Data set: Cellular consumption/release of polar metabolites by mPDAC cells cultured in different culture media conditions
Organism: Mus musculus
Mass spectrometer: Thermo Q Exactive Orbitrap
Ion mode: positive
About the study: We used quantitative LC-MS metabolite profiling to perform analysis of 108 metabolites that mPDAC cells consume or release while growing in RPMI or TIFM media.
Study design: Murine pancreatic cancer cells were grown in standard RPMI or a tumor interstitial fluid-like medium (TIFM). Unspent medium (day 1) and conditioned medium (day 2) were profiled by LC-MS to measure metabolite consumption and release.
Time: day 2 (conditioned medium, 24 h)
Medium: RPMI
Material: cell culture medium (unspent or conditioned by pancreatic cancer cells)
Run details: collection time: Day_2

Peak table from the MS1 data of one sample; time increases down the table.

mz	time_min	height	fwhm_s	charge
205.084	7.13	4.5e5	17	-
168.077	7.13	3.2e5	45	-
198.113	7.13	1.3e5	73	-
215.041	7.13	1.1e5	25	-
194.103	7.13	1.0e5	15	-
236.074	7.13	7.6e4	21	-
89.071	7.13	7.1e4	47	-
261.156	7.13	6.3e4	11	-
419.317	7.13	6.3e4	15	-
350.327	7.13	6.0e4	34	-
341.013	7.13	5.0e4	8	-
131.047	7.13	4.9e4	14	-
193.059	7.15	1.8e5	18	-
174.097	7.15	1.2e5	38	-
130.045	7.15	1.1e5	8	-
183.161	7.15	1.0e5	56	-
352.321	7.15	6.9e4	18	-
405.200	7.15	6.7e4	32	-
247.167	7.15	6.3e4	27	-
753.786	7.15	5.5e4	17	-
281.169	7.15	5.4e4	13	-
176.094	7.17	4.5e5	21	-
174.014	7.17	1.9e5	23	-
303.057	7.17	1.6e5	18	-
373.976	7.17	7.9e4	20	-
308.074	7.17	7.3e4	11	-
227.066	7.17	5.4e4	11	-
157.049	7.17	5.1e4	9	-
332.150	7.17	4.9e4	23	-
240.136	7.17	4.8e4	11	-
259.093	7.19	6.5e5	12	1
147.077	7.19	3.0e5	27	-
84.045	7.19	1.6e5	15	-
102.128	7.19	1.5e5	18	-
451.954	7.19	1.1e5	31	-
222.113	7.19	9.9e4	67	-
189.124	7.19	9.5e4	51	-
217.127	7.19	6.6e4	13	-
112.051	7.19	6.4e4	20	-
223.665	7.19	6.0e4	12	-
